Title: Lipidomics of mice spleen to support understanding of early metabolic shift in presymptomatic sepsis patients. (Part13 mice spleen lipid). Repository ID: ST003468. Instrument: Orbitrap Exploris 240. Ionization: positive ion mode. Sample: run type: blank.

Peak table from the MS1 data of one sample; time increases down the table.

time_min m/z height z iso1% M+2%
19.75 595.372 5.4e4 - - -
19.75 469.296 5.4e4 - - -
19.75 389.112 4.8e4 - - -
19.76 735.537 7.5e4 - - -
19.76 1008.735 5.8e4 - - -
19.76 488.396 5.5e4 - - -
19.76 964.584 4.8e4 - - -
19.77 776.573 9.2e4 - - -
19.77 797.929 7.2e4 - - -
19.77 298.347 5.7e4 - - -
19.78 779.247 9.7e4 - - -
19.78 894.999 9.2e4 - - -
19.78 772.399 7.9e4 - - -
19.78 934.027 7.0e4 - - -
19.78 726.532 5.5e4 - - -
19.78 775.688 5.2e4 - - -
19.78 746.260 5.2e4 - - -
19.80 746.561 1.0e5 - - -
19.80 993.740 5.1e4 - - -
19.80 1063.783 4.9e4 - - -
19.80 864.632 4.8e4 - - -
19.81 701.527 1.4e5 - - -
19.81 742.546 5.9e4 - - -
19.81 300.202 5.7e4 - - -
19.81 447.118 5.0e4 - - -
19.82 934.682 6.9e4 - - -
19.82 1101.814 6.2e4 - - -
19.82 819.281 5.6e4 - - -
19.82 1084.658 5.0e4 - - -
19.83 850.251 7.1e4 - - -
19.83 1014.751 6.7e4 - - -
19.83 821.601 6.6e4 - - -
19.84 636.980 9.3e4 - - -
19.84 759.674 6.4e4 - - -
19.84 956.710 6.4e4 - - -
19.84 356.909 5.7e4 - - -
19.84 666.687 5.2e4 - - -
19.85 1043.772 7.6e4 - - -
19.85 695.521 7.4e4 - - -
19.85 584.438 6.7e4 - - -
19.85 469.296 6.6e4 - - -
19.85 661.495 6.1e4 - - -
19.85 553.408 5.7e4 - - -
19.85 537.167 5.5e4 - - -
19.85 744.548 5.3e4 - - -
19.85 835.222 5.2e4 - - -
19.85 508.457 4.8e4 - - -
19.86 991.736 8.5e4 - - -
19.86 847.620 8.5e4 - - -
19.86 832.608 7.9e4 - - -
19.86 806.591 6.8e4 - - -
19.86 875.987 6.2e4 - - -
19.86 914.346 6.0e4 - - -
19.86 953.581 5.4e4 - - -
19.87 1100.813 6.0e4 - - -
19.87 920.558 5.8e4 - - -
19.87 1129.835 5.8e4 - - -
19.87 1159.357 5.6e4 - - -
19.88 537.536 6.0e4 - - -
19.88 447.118 5.8e4 - - -
19.88 746.044 5.7e4 - - -
19.88 682.513 5.6e4 - - -
19.88 700.520 5.2e4 - - -
19.89 714.528 8.4e4 - - -
19.89 905.660 5.6e4 - - -
19.89 705.520 5.4e4 - - -
19.89 369.428 5.3e4 - - -
19.90 534.283 6.4e4 - - -
19.90 972.722 5.8e4 - - -
19.90 834.226 5.8e4 - - -
19.90 1010.747 5.7e4 - - -
19.90 543.842 5.5e4 - - -
19.90 788.579 5.5e4 - - -
19.90 571.429 5.2e4 - - -
19.90 251.000 5.0e4 - - -
19.92 760.549 8.4e4 - - -
19.92 817.276 7.8e4 - - -
19.92 615.454 7.3e4 - - -
19.92 436.261 5.4e4 - - -
19.92 379.917 5.0e4 - - -
19.93 855.971 7.8e4 - - -
19.93 804.088 6.5e4 - - -
19.93 672.490 6.4e4 - - -
19.93 659.481 6.0e4 - - -
19.93 799.589 5.4e4 - - -
19.93 387.214 4.8e4 - - -
19.94 753.562 6.2e4 - - -
19.94 587.868 5.6e4 - - -
19.94 406.389 5.2e4 - - -
19.94 775.689 4.8e4 - - -
19.95 836.958 1.0e5 - - -
19.95 724.538 1.0e5 - - -
19.95 1013.749 9.8e4 2 104 -
19.95 403.353 6.9e4 - - -
19.95 1048.802 5.9e4 - - -
19.95 768.561 5.5e4 - - -
19.95 604.790 5.5e4 - - -
19.95 614.449 5.1e4 - - -
19.95 613.164 4.9e4 - - -
19.96 743.545 9.1e4 - - -
19.96 856.971 5.8e4 - - -
19.96 573.359 5.4e4 - - -
19.97 797.929 8.0e4 - - -
19.97 1008.731 6.4e4 - - -
19.97 734.529 5.4e4 - - -
19.98 985.730 9.4e4 - - -
19.98 965.714 8.1e4 - - -
19.98 755.222 6.9e4 - - -
19.98 529.414 6.1e4 - - -
19.98 485.388 5.0e4 - - -
19.98 573.441 4.9e4 - - -
19.99 565.855 6.3e4 - - -
19.99 537.167 5.4e4 - - -
19.99 1080.794 5.2e4 - - -
19.99 763.066 5.1e4 - - -
19.99 757.557 4.9e4 - - -
20.00 741.545 8.1e4 - - -
20.00 893.661 5.8e4 - - -
20.01 631.393 5.5e4 - - -
20.01 780.572 5.2e4 - - -
20.01 700.519 5.1e4 - - -
20.02 865.529 5.2e4 - - -
20.04 744.453 1.2e5 - - -
20.04 735.538 7.6e4 - - -
20.04 615.488 7.2e4 - - -
20.04 557.348 5.9e4 - - -
20.04 767.066 5.5e4 - - -
20.04 379.917 5.4e4 - - -
20.05 991.734 7.0e4 - - -
20.05 623.804 7.0e4 - - -
20.05 848.629 6.0e4 - - -
20.05 824.602 5.9e4 - - -
20.05 342.192 5.0e4 - - -
20.05 835.223 5.0e4 - - -
20.06 875.985 8.6e4 - - -
20.06 686.203 6.3e4 - - -
20.06 703.507 6.0e4 - - -
20.06 673.415 5.4e4 - - -
20.06 553.408 5.3e4 - - -
20.06 1041.634 5.0e4 - - -
20.06 603.453 5.0e4 - - -
20.07 774.564 1.2e5 - - -
20.07 864.526 1.1e5 - - -
20.07 806.594 8.4e4 - - -
20.07 825.605 7.7e4 - - -
20.07 1100.814 6.5e4 - - -
20.07 568.348 5.4e4 - - -
20.07 389.112 4.8e4 - - -
20.07 365.105 4.8e4 - - -
20.08 840.624 8.4e4 - - -
20.08 760.550 7.6e4 - - -
20.08 927.688 7.2e4 - - -
20.08 993.742 6.7e4 - - -
20.08 1042.771 6.6e4 - - -
20.08 814.595 6.2e4 - - -
20.08 453.344 6.1e4 - - -
20.08 497.424 5.9e4 - - -
20.09 762.561 8.9e4 3 72 -
20.09 811.604 8.4e4 - - -
20.09 631.895 6.6e4 - - -
20.09 607.959 6.3e4 - - -
20.09 402.358 5.6e4 - - -
20.10 789.079 6.4e4 - - -
20.10 1188.376 5.9e4 - - -
20.10 402.270 4.9e4 - - -
20.10 851.253 4.8e4 - - -
20.11 837.292 8.3e4 - - -
20.11 898.668 8.2e4 - - -
20.11 830.609 6.8e4 - - -
20.11 1071.792 6.2e4 - - -
20.11 920.558 5.6e4 - - -
20.12 767.563 1.1e5 - - -
20.12 798.927 6.5e4 - - -
20.12 743.544 5.6e4 - - -
20.12 833.107 5.6e4 - - -
20.12 1021.702 5.4e4 - - -
20.12 1159.356 5.0e4 - - -
20.13 284.910 6.1e4 - - -
20.13 636.980 5.9e4 - - -
20.13 776.904 5.3e4 - - -
20.13 701.408 5.1e4 - - -
20.13 498.364 5.1e4 - - -
20.15 701.860 9.2e4 - - -
20.15 540.411 7.8e4 - - -
20.15 480.426 6.1e4 - - -
20.15 855.972 5.5e4 - - -
20.15 549.918 5.4e4 - - -
20.15 363.311 5.2e4 - - -
20.15 385.179 5.1e4 - - -
20.15 474.381 4.9e4 - - -
20.16 748.216 7.0e4 - - -
20.16 820.602 6.9e4 - - -
20.16 759.674 6.1e4 - - -
20.16 516.374 5.1e4 - - -
20.17 786.577 5.4e4 - - -
20.18 788.578 8.0e4 - - -
20.18 956.709 6.6e4 - - -
20.18 551.345 6.0e4 - - -
20.18 639.659 5.8e4 - - -
20.18 1014.751 5.4e4 - - -
